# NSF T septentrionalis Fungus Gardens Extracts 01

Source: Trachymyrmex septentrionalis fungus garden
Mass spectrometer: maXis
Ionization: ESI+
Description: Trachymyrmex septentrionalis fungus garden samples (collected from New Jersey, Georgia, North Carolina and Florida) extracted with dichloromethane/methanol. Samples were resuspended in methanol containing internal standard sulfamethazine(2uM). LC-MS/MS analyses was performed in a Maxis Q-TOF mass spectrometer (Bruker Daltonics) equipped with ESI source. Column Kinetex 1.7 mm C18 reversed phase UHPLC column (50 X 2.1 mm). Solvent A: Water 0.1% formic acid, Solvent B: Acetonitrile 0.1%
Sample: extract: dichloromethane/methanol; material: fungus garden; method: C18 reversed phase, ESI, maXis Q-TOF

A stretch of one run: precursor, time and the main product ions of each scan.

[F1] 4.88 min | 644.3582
173.0974 [12]
201.1275 [38]
215.1366 [14]
222.0890 [13]
224.1113 [12]
238.1294 [27]
239.1337 [15]
240.1369 [36]
241.1378 [17]
254.1181 [27]
254.1590 [13]
256.1344 [24]
268.1328 [41]
270.1670 [13]
275.1324 [17]
280.1620 [14]
318.1868 [26]
398.2072 [14]
410.2425 [17]
422.2469 [39]
438.2384 [29]
440.2566 [46]
441.2624 [17]
508.2797 [12]
509.2939 [15]
510.3007 [39]
511.2997 [13]
516.2766 [22]
540.2947 [14]
557.2945 [14]
581.3271 [17]
582.3333 [14]
586.3118 [100]
587.3170 [52]
627.3456 [24]
628.3408 [26]

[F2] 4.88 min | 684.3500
187.0779 [6]
188.0893 [5]
274.1272 [4]
274.8800 [4]
286.0880 [4]
316.1570 [4]
320.1117 [4]
320.9248 [4]
323.0720 [4]
333.1432 [4]
350.1560 [4]
357.9735 [6]
385.2183 [4]
390.8930 [4]
417.2177 [4]
421.0884 [4]
452.8941 [4]
467.1833 [4]
486.2386 [5]
506.5629 [4]
511.7568 [4]
519.9357 [4]
523.2408 [5]
554.7946 [4]
560.2975 [4]
566.2587 [4]
570.2951 [6]
578.2789 [4]
594.2955 [5]
614.3128 [8]
626.2546 [6]
626.3058 [4]
629.2783 [5]
670.3845 [4]
681.3551 [7]
684.3517 [100]

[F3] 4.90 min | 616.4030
232.2164 [17]
236.1564 [29]
285.1888 [14]
299.2027 [14]
323.2055 [13]
325.1349 [13]
328.9615 [14]
331.1989 [30]
332.2209 [21]
333.6509 [14]
348.8734 [15]
359.9855 [20]
360.2059 [13]
382.9819 [14]
400.2295 [13]
419.1970 [14]
427.3146 [15]
428.8035 [17]
434.2688 [21]
436.6531 [16]
452.2588 [43]
452.2927 [18]
454.9552 [17]
456.3049 [13]
472.1687 [27]
483.6512 [15]
507.2529 [15]
513.7390 [13]
520.3181 [22]
535.3460 [18]
543.2672 [13]
552.3498 [100]
577.0056 [19]
600.2900 [17]
602.8464 [15]
614.2874 [18]

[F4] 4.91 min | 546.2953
417.2100 [2]
476.2536 [100]
477.2583 [35]
478.2642 [6]
546.2979 [11]

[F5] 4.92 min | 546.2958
476.2541 [100]
477.2576 [33]
478.2586 [6]
546.2959 [11]

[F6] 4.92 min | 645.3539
209.1173 [6]
235.1427 [5]
236.1488 [6]
269.1361 [8]
296.1569 [6]
318.1796 [8]
397.2635 [6]
453.2516 [14]
454.8111 [6]
481.2591 [5]
492.2921 [9]
493.2781 [7]
511.2936 [48]
512.3016 [7]
526.2504 [6]
539.2888 [6]
540.2905 [6]
557.2943 [15]
558.3060 [6]
560.3176 [8]
563.3223 [10]
569.3158 [6]
575.3159 [6]
581.3334 [37]
582.3439 [10]
583.3422 [7]
586.3212 [12]
587.3326 [6]
599.3506 [6]
600.3527 [6]
609.7490 [5]
627.3461 [81]
628.3475 [35]
629.3438 [6]
637.3929 [5]
645.3476 [100]

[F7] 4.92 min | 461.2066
184.0797 [3]
185.0938 [2]
199.0969 [3]
297.1508 [2]
331.1046 [2]
353.1896 [2]
357.1553 [2]
429.1804 [100]
430.1852 [18]
431.1833 [3]
461.2024 [15]

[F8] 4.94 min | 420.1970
181.0811 [5]
184.0732 [4]
192.9601 [6]
206.1548 [4]
212.0470 [7]
217.0987 [4]
240.2297 [16]
248.1149 [6]
251.1257 [5]
273.0704 [4]
274.9665 [4]
290.1728 [8]
302.1292 [5]
304.1336 [11]
304.1831 [6]
306.1960 [6]
306.9191 [6]
307.1949 [7]
313.9472 [5]
331.2063 [7]
336.2758 [7]
348.1452 [8]
348.6567 [5]
367.2096 [6]
369.1840 [5]
369.2139 [5]
375.0593 [5]
376.1719 [4]
387.0703 [4]
403.2101 [4]
405.1752 [5]
405.3114 [5]
410.1835 [4]
418.2620 [5]
418.3275 [4]
420.1944 [100]

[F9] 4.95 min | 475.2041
173.1159 [17]
176.0461 [24]
197.0946 [38]
197.7919 [15]
205.1317 [12]
210.1002 [19]
225.0917 [100]
227.0988 [16]
239.0884 [11]
270.0569 [42]
270.8466 [11]
273.2285 [14]
282.0865 [15]
283.8529 [14]
292.0177 [12]
302.1927 [12]
303.1756 [17]
315.1878 [18]
315.2336 [12]
336.9502 [12]
354.1946 [12]
358.1520 [11]
360.0918 [11]
368.1971 [14]
368.7617 [16]
376.0990 [27]
376.2570 [11]
386.9124 [15]
415.0724 [13]
417.2227 [42]
417.2719 [13]
419.1773 [14]
453.7364 [25]
455.0441 [13]
456.0655 [17]
475.1975 [26]

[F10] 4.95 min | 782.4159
243.1438 [14]
244.1700 [31]
270.1483 [100]
271.1497 [22]
272.0118 [15]
272.1733 [15]
308.1758 [14]
313.1473 [16]
340.1797 [14]
452.9045 [17]
476.2536 [13]
480.7702 [15]
487.3032 [14]
506.6837 [15]
514.2910 [16]
521.3260 [15]
540.3420 [14]
556.3503 [18]
562.7280 [16]
584.3479 [25]
586.9852 [14]
602.3336 [34]
602.3708 [15]
603.3452 [23]
616.3375 [17]
620.3759 [27]
621.3474 [19]
691.3872 [13]
697.3834 [13]
701.2654 [14]
710.3593 [13]
715.8808 [13]
726.3322 [14]
743.3867 [14]
746.4335 [13]
780.3949 [16]

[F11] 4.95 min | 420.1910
183.0299 [44]
184.0732 [58]
191.0023 [72]
193.1038 [53]
201.1350 [74]
223.0909 [88]
229.1015 [40]
232.0614 [82]
236.1504 [41]
240.2288 [49]
241.0934 [75]
241.2299 [54]
245.1133 [44]
246.1454 [47]
249.0977 [51]
255.0909 [37]
258.1220 [48]
269.1326 [100]
270.9193 [73]
284.0988 [75]
292.1482 [37]
296.9587 [66]
302.1123 [44]
304.1369 [42]
305.1319 [51]
313.0148 [60]
317.1140 [27]
320.1400 [41]
321.2023 [47]
339.2198 [63]
361.1981 [59]
363.2137 [60]
369.1711 [57]
374.2365 [41]
376.1888 [65]
388.1138 [92]

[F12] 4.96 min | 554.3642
174.0697 [17]
188.0229 [16]
201.0250 [11]
219.1461 [11]
236.1486 [42]
249.0860 [10]
252.1440 [9]
257.1015 [9]
291.0219 [10]
291.0862 [12]
331.2018 [26]
332.2001 [10]
335.2560 [11]
340.1785 [9]
350.1815 [13]
367.1237 [10]
376.8345 [10]
388.2239 [12]
390.1814 [9]
427.5039 [14]
453.1150 [10]
472.3331 [10]
472.9074 [13]
478.2581 [10]
496.2479 [22]
503.3236 [10]
504.3349 [100]
505.3318 [24]
518.2860 [10]
522.3417 [46]
538.3577 [10]
539.7626 [11]
551.1464 [10]
551.2927 [9]
551.3594 [11]
552.2848 [21]

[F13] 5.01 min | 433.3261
183.1744 [5]
212.1069 [5]
215.1392 [5]
230.1517 [5]
234.0977 [4]
240.2329 [100]
240.2892 [5]
241.2357 [32]
241.2813 [4]
244.0962 [5]
254.2462 [8]
272.2896 [3]
292.0017 [4]
293.1430 [5]
305.1317 [5]
314.0122 [4]
319.1020 [5]
335.1418 [3]
340.1066 [4]
345.2080 [4]
349.2859 [3]
351.1672 [3]
360.1072 [3]
380.2826 [3]
385.1451 [4]
388.1750 [4]
389.2141 [4]
390.1877 [2]
397.3015 [15]
401.2115 [2]
424.1781 [3]
431.2680 [4]

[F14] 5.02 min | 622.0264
177.1196 [10]
197.1347 [13]
228.1000 [10]
230.1034 [10]
238.0757 [11]
277.1331 [19]
289.1170 [9]
330.2049 [9]
346.1896 [14]
375.0590 [9]
398.9473 [9]
418.7264 [10]
423.0446 [9]
460.9594 [8]
474.2940 [9]
476.2723 [14]
489.7789 [8]
503.6896 [14]
516.1624 [8]
540.0275 [15]
548.7239 [11]
549.6066 [9]
551.3392 [10]
556.7607 [11]
566.2542 [10]
570.7593 [10]
579.1856 [17]
581.2374 [11]
582.2311 [23]
590.7141 [12]
593.2868 [11]
603.1767 [10]
604.2487 [15]
613.7906 [9]
619.2982 [14]
622.0316 [100]

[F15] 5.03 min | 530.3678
213.0182 [22]
219.1478 [16]
236.1455 [100]
254.1516 [18]
255.1408 [16]
277.1429 [21]
283.1237 [17]
305.0810 [23]
331.2203 [16]
346.2050 [16]
350.1713 [16]
351.1959 [20]
360.1163 [15]
372.9993 [18]
385.0953 [16]
390.2376 [25]
409.1606 [17]
411.2138 [17]
417.2205 [21]
426.2071 [24]
428.6628 [19]
433.2121 [20]
434.2075 [16]
444.9991 [15]
457.1137 [18]
461.1477 [29]
473.2792 [21]
480.2413 [19]
494.3474 [18]
506.2612 [16]
509.7139 [18]
512.2086 [19]
512.3040 [16]
512.3613 [30]
513.3090 [20]
523.1567 [19]

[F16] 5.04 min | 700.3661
188.1066 [100]
198.1263 [26]
212.1031 [20]
214.1161 [21]
218.9813 [19]
228.0665 [20]
241.1863 [25]
255.2158 [20]
274.1544 [17]
315.1346 [16]
332.1507 [23]
382.2448 [17]
387.2394 [21]
390.2387 [17]
397.2258 [21]
404.2625 [44]
404.3590 [18]
410.2444 [18]
428.2646 [21]
456.2849 [25]
459.2408 [17]
474.2948 [19]
494.2689 [18]
517.1293 [18]
520.3023 [27]
522.2596 [23]
545.1426 [17]
552.3179 [19]
578.3019 [20]
580.3195 [22]
594.7250 [17]
612.2903 [20]
618.1501 [17]
664.3721 [21]
688.4299 [18]
698.3202 [20]

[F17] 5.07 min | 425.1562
183.1213 [23]
186.0935 [16]
199.0937 [15]
203.0203 [12]
219.1906 [9]
221.0245 [14]
224.1028 [14]
241.0701 [14]
249.1848 [10]
251.1017 [14]
256.1145 [15]
261.0334 [11]
277.0806 [10]
289.0917 [16]
295.1216 [15]
298.7054 [11]
302.1117 [15]
305.0951 [10]
307.1155 [13]
314.1732 [19]
326.1338 [11]
327.2470 [11]
337.2019 [12]
342.0336 [13]
347.0359 [16]
355.1494 [10]
365.2884 [20]
376.2335 [10]
382.1787 [13]
385.1476 [13]
390.0994 [13]
402.2302 [24]
405.2244 [18]
417.1609 [14]
423.3107 [10]
425.1527 [100]

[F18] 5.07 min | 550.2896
185.0144 [2]
220.0989 [2]
236.1540 [3]
240.9550 [2]
245.0996 [2]
250.1164 [2]
281.1252 [2]
287.1160 [2]
291.1942 [2]
310.1063 [2]
314.0130 [2]
333.0595 [2]
336.2157 [2]
354.1469 [3]
386.9994 [2]
397.0972 [2]
402.7019 [2]
420.7247 [3]
421.1854 [2]
422.1453 [2]
432.2675 [2]
457.1838 [2]
476.2499 [35]
477.2529 [13]
478.2624 [2]
492.2542 [5]
494.2941 [2]
504.3382 [3]
506.3704 [2]
510.3035 [3]
518.3125 [3]
519.2997 [5]
524.2028 [2]
547.2526 [3]
548.2469 [3]
550.2905 [100]

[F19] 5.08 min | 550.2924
170.0095 [4]
185.0758 [3]
193.0215 [3]
202.0816 [4]
210.0968 [3]
225.1010 [3]
236.1484 [5]
263.0042 [4]
264.0953 [3]
307.1292 [3]
327.2106 [3]
345.0262 [3]
347.1243 [3]
363.1386 [4]
370.0937 [3]
377.0226 [3]
384.8923 [3]
392.1760 [3]
417.2274 [3]
425.1543 [3]
436.8879 [3]
465.2531 [3]
470.9902 [3]
474.2317 [3]
476.2545 [40]
477.2552 [12]
478.2072 [3]
478.2670 [3]
479.2784 [3]
493.3026 [3]
501.2899 [3]
504.3385 [3]
516.2733 [3]
518.3131 [5]
548.2673 [5]
550.2878 [100]

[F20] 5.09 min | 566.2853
213.1572 [4]
231.0554 [4]
236.1483 [16]
260.0287 [4]
271.1576 [4]
293.0805 [5]
315.0525 [3]
324.1990 [4]
338.0871 [4]
354.1624 [3]
370.2317 [4]
392.2054 [3]
396.1607 [5]
397.1472 [4]
425.1618 [5]
428.8526 [3]
447.1765 [7]
452.9869 [4]
462.2344 [3]
469.0952 [4]
474.0295 [4]
475.9407 [4]
476.2528 [39]
477.2569 [12]
478.1284 [3]
478.2422 [7]
482.3616 [4]
487.2197 [4]
492.1152 [4]
504.3372 [13]
513.1898 [4]
518.3048 [6]
518.3457 [4]
521.0004 [3]
536.3167 [5]
566.2841 [100]

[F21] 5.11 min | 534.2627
184.0783 [39]
187.1532 [12]
202.1204 [33]
203.1328 [20]
204.1203 [12]
216.1377 [11]
216.1856 [11]
219.1039 [14]
233.0178 [16]
236.1448 [82]
236.1827 [13]
242.0883 [11]
244.0906 [11]
244.9527 [14]
255.1725 [13]
255.2179 [15]
263.1552 [13]
274.1330 [11]
304.2041 [13]
335.1066 [12]
354.2043 [16]
364.1579 [13]
415.2076 [32]
416.2041 [13]
419.0239 [11]
420.1950 [11]
423.1766 [12]
443.8784 [11]
445.2063 [85]
447.2708 [15]
451.1610 [17]
462.2440 [100]
487.3272 [14]
518.3008 [18]
522.6394 [12]
532.2899 [37]

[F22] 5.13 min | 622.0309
198.0860 [10]
204.1013 [11]
272.1016 [13]
281.1733 [10]
323.2208 [11]
344.2087 [11]
352.2542 [11]
395.1624 [13]
397.1987 [15]
407.0537 [10]
413.9705 [10]
416.1985 [12]
429.1696 [11]
433.2046 [11]
439.9886 [11]
441.8980 [14]
473.2396 [10]
476.9627 [11]
478.0043 [14]
484.2956 [17]
488.1714 [11]
491.0822 [14]
492.2520 [11]
508.1609 [19]
509.9417 [14]
517.2545 [11]
524.8169 [11]
545.1987 [12]
560.2557 [14]
561.2172 [15]
561.2880 [10]
570.2597 [12]
573.2487 [10]
584.3468 [13]
590.2562 [11]
622.0264 [100]

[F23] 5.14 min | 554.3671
204.0940 [7]
205.1097 [7]
209.1345 [7]
220.1490 [6]
236.1490 [87]
237.1476 [15]
238.1529 [5]
255.1656 [8]
264.0943 [6]
265.0822 [5]
331.1972 [27]
332.1992 [7]
332.8666 [5]
351.1281 [6]
354.1859 [7]
361.2442 [6]
362.0129 [7]
373.2480 [6]
414.1846 [7]
414.2066 [7]
417.2745 [6]
431.1793 [7]
433.2441 [6]
468.1383 [9]
473.9706 [6]
476.2126 [7]
477.2541 [6]
486.3273 [15]
494.2958 [6]
495.2154 [6]
504.3307 [100]
505.3324 [40]
506.3476 [7]
522.3433 [44]
523.3453 [16]
537.3569 [13]

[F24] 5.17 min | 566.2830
184.0774 [22]
188.1008 [8]
191.1049 [9]
198.0674 [7]
236.1561 [16]
240.1975 [7]
245.2261 [7]
260.1165 [7]
268.9720 [10]
307.1400 [9]
317.9948 [10]
331.1367 [14]
331.2032 [8]
339.1900 [10]
339.8704 [7]
351.2220 [7]
358.0673 [10]
421.0641 [7]
430.1737 [14]
447.1866 [7]
448.2143 [8]
462.9596 [8]
468.2295 [8]
473.1820 [9]
475.2118 [10]
476.2517 [16]
477.2630 [25]
485.2795 [8]
496.0470 [9]
504.3337 [36]
505.3583 [11]
521.2750 [10]
538.2142 [11]
556.2590 [7]
563.2634 [7]
566.2834 [100]

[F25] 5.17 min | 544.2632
180.0973 [7]
190.0720 [9]
196.1348 [6]
212.0892 [7]
230.0751 [6]
236.1508 [15]
239.0575 [6]
245.0333 [5]
247.0648 [8]
273.1429 [7]
276.0125 [7]
295.1589 [6]
327.9669 [7]
333.1729 [6]
340.1573 [7]
351.1707 [6]
376.1823 [5]
377.4664 [8]
382.1989 [8]
402.0037 [6]
409.2983 [6]
421.2106 [14]
422.2487 [5]
449.2050 [23]
450.2299 [6]
451.2114 [12]
467.2174 [100]
467.7255 [9]
468.2215 [43]
469.2289 [8]
476.2525 [7]
491.7413 [5]
503.3241 [6]
518.2670 [7]
525.3696 [5]
527.2910 [5]

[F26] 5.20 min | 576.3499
197.0409 [4]
210.1026 [3]
237.0988 [4]
250.1182 [35]
265.1039 [5]
266.1123 [100]
267.1168 [26]
294.1082 [13]
322.8824 [4]
347.1454 [3]
351.1557 [4]
353.1768 [21]
354.1878 [7]
368.6803 [4]
369.0127 [4]
379.2027 [3]
390.1410 [3]
391.2715 [3]
461.2293 [3]
466.1775 [3]
467.2441 [3]
467.6904 [3]
473.2857 [9]
473.7622 [3]
474.2933 [4]
476.2538 [5]
489.2848 [44]
490.2832 [12]
491.2816 [7]
495.0156 [3]
499.2628 [5]
548.7490 [4]
549.3077 [3]
555.1536 [3]
560.2946 [3]
576.3584 [9]

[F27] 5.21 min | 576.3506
177.0899 [4]
238.1583 [3]
250.1187 [28]
256.0905 [3]
261.1082 [5]
266.1116 [100]
267.1133 [9]
268.1136 [5]
279.1228 [3]
279.1913 [3]
294.1079 [21]
303.2532 [4]
326.1432 [3]
332.1042 [4]
341.1505 [3]
346.1224 [3]
347.3104 [4]
353.1807 [37]
354.1833 [7]
358.1490 [4]
368.9062 [3]
389.1982 [4]
459.2805 [3]
464.2484 [3]
473.2859 [10]
474.2882 [5]
476.2564 [12]
477.2531 [5]
484.2908 [3]
485.2553 [5]
487.2605 [8]
489.2781 [54]
490.2810 [16]
507.2281 [4]
573.2584 [4]
576.3503 [5]

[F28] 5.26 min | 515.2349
176.0358 [27]
192.0777 [21]
204.1000 [27]
213.1397 [33]
214.1595 [24]
233.1145 [26]
236.1461 [39]
265.1060 [31]
302.2055 [21]
307.1395 [23]
322.0469 [29]
335.0277 [20]
338.2016 [36]
344.9107 [27]
345.1785 [34]
349.1678 [38]
351.1754 [33]
358.1222 [26]
362.0039 [36]
363.1172 [27]
367.1886 [25]
376.2641 [25]
376.9759 [23]
377.9402 [28]
386.7712 [32]
396.1673 [22]
431.1656 [33]
461.0829 [22]
467.7073 [29]
476.2584 [38]
476.3478 [44]
489.1641 [26]
494.3472 [30]
497.2585 [28]
501.3032 [21]
515.2377 [100]

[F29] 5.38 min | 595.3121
186.0080 [10]
189.0812 [11]
193.0854 [11]
204.1060 [50]
205.1020 [22]
215.0653 [10]
219.1472 [35]
220.1510 [19]
222.1125 [50]
247.1409 [40]
261.1153 [10]
270.0710 [16]
277.1271 [15]
286.9420 [11]
291.0493 [9]
303.1701 [19]
304.1449 [12]
321.1799 [52]
322.1855 [29]
324.1566 [9]
349.1759 [10]
351.1691 [100]
352.1687 [28]
379.1621 [94]
380.1637 [23]
409.1562 [30]
410.1638 [10]
421.6916 [9]
432.1955 [10]
448.2469 [16]
455.6790 [9]
478.2338 [13]
479.2701 [12]
493.2590 [9]
540.2623 [12]
592.2916 [9]

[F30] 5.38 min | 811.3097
209.1151 [5]
268.1299 [4]
279.0080 [6]
389.2123 [6]
400.2454 [5]
409.1535 [20]
409.2012 [5]
410.1601 [4]
423.2022 [6]
424.3119 [5]
425.1361 [100]
425.2008 [5]
426.1418 [21]
426.3020 [5]
435.2600 [5]
444.2271 [4]
455.2210 [5]
459.2199 [4]
463.7836 [5]
503.0564 [4]
533.6470 [5]
534.2349 [6]
538.2820 [4]
539.9669 [4]
542.2822 [5]
544.2407 [5]
550.1522 [5]
633.6265 [5]
684.9130 [5]
719.3644 [6]
721.3692 [6]
726.0209 [6]
730.8486 [6]
755.2709 [5]
779.3815 [8]
806.3930 [4]

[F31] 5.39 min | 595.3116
175.0874 [17]
189.0874 [19]
193.0859 [29]
194.1188 [37]
204.0985 [67]
205.0851 [37]
206.0996 [20]
209.1011 [19]
219.1485 [41]
220.1535 [21]
222.1099 [100]
247.1431 [65]
248.1711 [13]
294.2041 [15]
321.1797 [90]
322.1797 [14]
349.1741 [20]
351.1696 [95]
352.1739 [45]
369.1716 [23]
379.1663 [64]
380.1658 [23]
392.2039 [17]
409.1621 [20]
441.2259 [14]
446.1882 [16]
449.1933 [13]
473.1516 [15]
478.2402 [46]
490.2644 [17]
518.2046 [13]
527.7072 [19]
534.3574 [21]
557.2337 [14]
563.2637 [15]
576.2701 [20]

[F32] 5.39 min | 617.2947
184.0671 [16]
236.1449 [7]
255.1775 [8]
259.1234 [7]
284.9846 [8]
287.1785 [7]
298.1651 [6]
328.1839 [7]
334.1336 [7]
338.1020 [7]
342.1097 [6]
349.1550 [7]
353.1862 [6]
405.2397 [7]
410.1684 [10]
416.9100 [7]
422.2227 [8]
443.1140 [8]
455.2378 [6]
457.0357 [7]
476.2487 [10]
479.3481 [7]
504.1834 [8]
508.3152 [9]
508.3544 [6]
509.2193 [7]
509.3469 [7]
511.2609 [7]
526.2430 [7]
547.8192 [6]
560.3001 [11]
562.2886 [6]
565.7421 [7]
578.3014 [7]
614.4330 [6]
617.2928 [100]

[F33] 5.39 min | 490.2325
184.0709 [8]
194.0841 [5]
199.1048 [4]
204.9215 [5]
212.0609 [4]
236.1525 [7]
239.0673 [4]
240.2298 [4]
247.9448 [5]
257.0959 [5]
257.2346 [4]
263.1759 [6]
274.1635 [4]
285.2139 [4]
289.2099 [4]
313.2155 [4]
320.9771 [6]
337.1043 [5]
338.1491 [4]
341.1806 [9]
353.1824 [20]
355.2079 [5]
377.1333 [4]
380.1475 [5]
382.3050 [4]
383.2573 [4]
393.1770 [7]
403.3420 [4]
411.1747 [4]
419.1910 [10]
424.2125 [4]
424.2896 [5]
431.1940 [100]
432.2009 [30]
433.2045 [7]
462.2387 [21]

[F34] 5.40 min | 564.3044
184.0731 [6]
192.1245 [3]
208.1377 [4]
220.1015 [4]
233.1467 [3]
257.9418 [4]
270.1140 [4]
331.0056 [3]
344.9889 [4]
353.1835 [4]
354.1252 [4]
354.3951 [4]
359.2244 [3]
381.1319 [5]
399.1764 [4]
403.2382 [5]
405.1872 [3]
409.1586 [4]
424.8479 [3]
429.2098 [3]
447.2002 [5]
449.2127 [3]
462.2344 [5]
476.2553 [46]
477.2543 [21]
501.2544 [3]
504.2723 [3]
504.3359 [7]
515.3872 [3]
515.7379 [4]
535.3362 [3]
561.2300 [5]
561.3616 [4]
562.2895 [5]
562.3743 [6]
564.3078 [100]

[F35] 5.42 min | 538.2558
176.1108 [37]
177.1115 [16]
188.1375 [13]
193.1176 [15]
236.1478 [25]
290.1509 [16]
293.1743 [19]
384.1594 [16]
393.1970 [14]
402.9908 [14]
417.1828 [19]
419.1983 [70]
420.2052 [26]
430.6689 [18]
432.1969 [20]
447.1927 [40]
449.2992 [17]
450.2502 [53]
451.2437 [49]
452.2426 [34]
460.2323 [18]
461.2362 [18]
469.2358 [14]
477.1627 [18]
478.2322 [45]
479.2415 [19]
481.2054 [38]
483.2234 [16]
488.1819 [14]
498.3905 [14]
505.2577 [13]
506.2253 [100]
507.2299 [31]
510.2646 [18]
534.2975 [14]
536.2741 [23]

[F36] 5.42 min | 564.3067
175.0973 [8]
201.1287 [6]
236.1475 [15]
237.1598 [8]
247.1392 [9]
305.1335 [8]
332.0835 [8]
335.1083 [7]
340.1834 [8]
344.2460 [10]
364.2224 [6]
367.1637 [7]
374.9731 [7]
390.1471 [7]
390.9679 [7]
400.2252 [7]
407.0099 [8]
409.1569 [6]
415.2031 [8]
422.1997 [10]
424.9735 [8]
433.2266 [8]
438.1590 [8]
448.2167 [7]
452.2313 [7]
460.0314 [8]
473.2058 [12]
474.2330 [10]
476.2584 [30]
477.2612 [21]
478.2563 [14]
479.2898 [7]
497.2211 [10]
500.2172 [7]
526.2296 [9]
564.3085 [100]

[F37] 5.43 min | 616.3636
222.1317 [4]
236.1467 [5]
254.9362 [4]
281.0404 [4]
342.1130 [5]
364.2724 [4]
387.0697 [5]
395.0378 [5]
406.2117 [4]
412.1527 [4]
414.2253 [4]
423.1470 [5]
452.2509 [8]
460.3092 [5]
489.1779 [5]
495.2722 [4]
497.2172 [5]
504.1073 [4]
508.3216 [13]
508.9690 [4]
510.3007 [35]
511.2951 [9]
522.3059 [8]
523.3065 [5]
528.3117 [11]
529.3103 [5]
540.3072 [6]
554.3333 [4]
556.2643 [4]
563.3388 [4]
580.3403 [40]
581.3443 [10]
598.3506 [100]
599.3500 [18]
600.3604 [10]
616.3613 [71]

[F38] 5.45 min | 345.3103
200.9367 [12]
207.0553 [8]
210.1900 [10]
212.1046 [16]
240.2287 [7]
245.2095 [15]
254.2468 [12]
266.2501 [56]
267.2530 [30]
271.1391 [10]
275.1478 [6]
284.2598 [100]
287.0993 [6]
293.1701 [10]
294.1986 [17]

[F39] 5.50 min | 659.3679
235.1443 [5]
267.1492 [5]
359.2232 [5]
373.1950 [6]
436.6722 [5]
467.2805 [4]
476.2547 [5]
481.2544 [6]
502.9864 [4]
513.2858 [5]
517.5644 [5]
525.3080 [27]
526.3182 [14]
553.2958 [10]
554.3010 [6]
555.2984 [5]
571.3202 [13]
572.3248 [5]
584.3358 [5]
593.3303 [5]
595.3665 [11]
595.4270 [5]
596.3542 [9]
597.3661 [12]
598.7968 [5]
604.3053 [4]
604.7462 [4]
613.3616 [11]
624.3486 [6]
640.4201 [4]
641.3540 [71]
642.3604 [34]
643.3693 [7]
645.3406 [5]
656.3573 [5]
659.3691 [100]

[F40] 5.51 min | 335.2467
168.0429 [5]
173.1322 [3]
184.1104 [3]
184.1324 [4]
221.0098 [5]
238.2158 [16]
238.9725 [3]
240.1665 [2]
240.2362 [5]
243.9919 [3]
247.0836 [4]
247.1596 [2]
247.9972 [4]
262.9633 [4]
264.8722 [2]
269.0639 [4]
274.1927 [100]
274.2364 [3]
275.0778 [4]
275.1942 [15]
276.1914 [12]
288.9952 [2]
320.1950 [3]
